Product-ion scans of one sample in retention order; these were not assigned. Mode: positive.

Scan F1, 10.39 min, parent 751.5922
-----
751.591 = 377,
749.610 = 121,
749.448 = 142,
748.587 = 58,
747.496 = 57,
496.324 = 52,
477.316 = 80,
474.354 = 67,
448.233 = 90,
374.156 = 57,
185.078 = 65,
184.074 = 1000,
152.056 = 98,
125.001 = 56
-----

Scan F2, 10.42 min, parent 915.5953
-----
841.529 = 47,
803.465 = 45,
260.173 = 201,
259.169 = 1000,
203.106 = 62,
184.072 = 70
-----

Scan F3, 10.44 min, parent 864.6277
-----
479.330 = 43,
478.322 = 266,
477.318 = 1000,
475.359 = 228,
474.355 = 833,
473.339 = 57,
472.341 = 135,
413.266 = 72,
365.193 = 72,
362.233 = 46,
184.073 = 67,
149.023 = 51
-----

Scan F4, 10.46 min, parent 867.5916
-----
479.330 = 70,
478.322 = 246,
477.319 = 1000,
475.356 = 50,
474.355 = 144,
413.265 = 62,
365.194 = 85,
184.075 = 86
-----

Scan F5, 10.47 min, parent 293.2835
-----
293.285 = 1000,
291.270 = 95,
291.197 = 62,
277.213 = 51,
274.255 = 56,
237.112 = 53,
126.092 = 111,
122.103 = 64,
107.082 = 52,
100.113 = 78
-----

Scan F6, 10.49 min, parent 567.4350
-----
512.374 = 103,
490.387 = 82,
460.265 = 107,
400.247 = 103,
378.265 = 355,
288.120 = 89,
267.144 = 165,
266.140 = 1000,
249.132 = 145,
248.128 = 810,
230.118 = 131,
220.133 = 170,
202.123 = 394,
175.113 = 145
-----

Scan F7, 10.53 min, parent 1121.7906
-----
658.428 = 45,
574.403 = 110,
573.395 = 331,
572.392 = 1000
-----

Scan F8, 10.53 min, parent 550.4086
-----
378.263 = 200,
355.261 = 208,
337.250 = 152,
266.139 = 1000,
249.130 = 112,
248.129 = 882,
243.133 = 145,
225.124 = 184,
221.117 = 122,
220.134 = 182,
203.125 = 101,
202.123 = 339,
175.113 = 199,
174.128 = 104
-----

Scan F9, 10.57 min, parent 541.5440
-----
541.546 = 1000,
539.528 = 69,
539.408 = 25,
539.313 = 20,
538.531 = 28,
367.248 = 19,
331.308 = 31,
328.260 = 17,
255.124 = 23,
241.127 = 18,
237.112 = 47,
184.071 = 16,
172.122 = 17,
131.088 = 18
-----

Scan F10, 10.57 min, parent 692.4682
-----
692.469 = 1000,
690.542 = 69,
689.495 = 97,
633.451 = 75,
632.445 = 213,
580.350 = 68,
520.321 = 133,
450.279 = 57,
408.203 = 47,
284.153 = 52,
228.087 = 57,
211.059 = 65,
184.075 = 90,
152.055 = 52
-----

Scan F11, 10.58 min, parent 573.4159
-----
573.410 = 1000,
571.543 = 253,
571.413 = 135,
570.524 = 266,
553.542 = 128,
539.525 = 125,
513.370 = 122,
512.369 = 132,
331.234 = 199,
283.115 = 122,
248.128 = 166,
247.107 = 178,
202.124 = 150,
184.076 = 125
-----

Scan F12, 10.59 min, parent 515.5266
-----
515.530 = 1000,
513.510 = 126,
513.409 = 68,
512.496 = 31,
507.859 = 44,
495.445 = 20,
482.358 = 42,
431.347 = 27,
317.709 = 29,
271.115 = 27,
232.181 = 27,
184.076 = 21,
158.100 = 29,
138.117 = 33
-----

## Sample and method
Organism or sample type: Tunicata
Acquired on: Bruker Maxis qTOF
Preparation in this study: Tunicate extracts analysed on a Bruker Maxis qTOF mass spectrometer.
Sample: method: Bruker Maxis qTOF; material: tunicate extract; setting: South Africa marine collection
Study: South African Tunicate Collection
Keywords: Tunicates
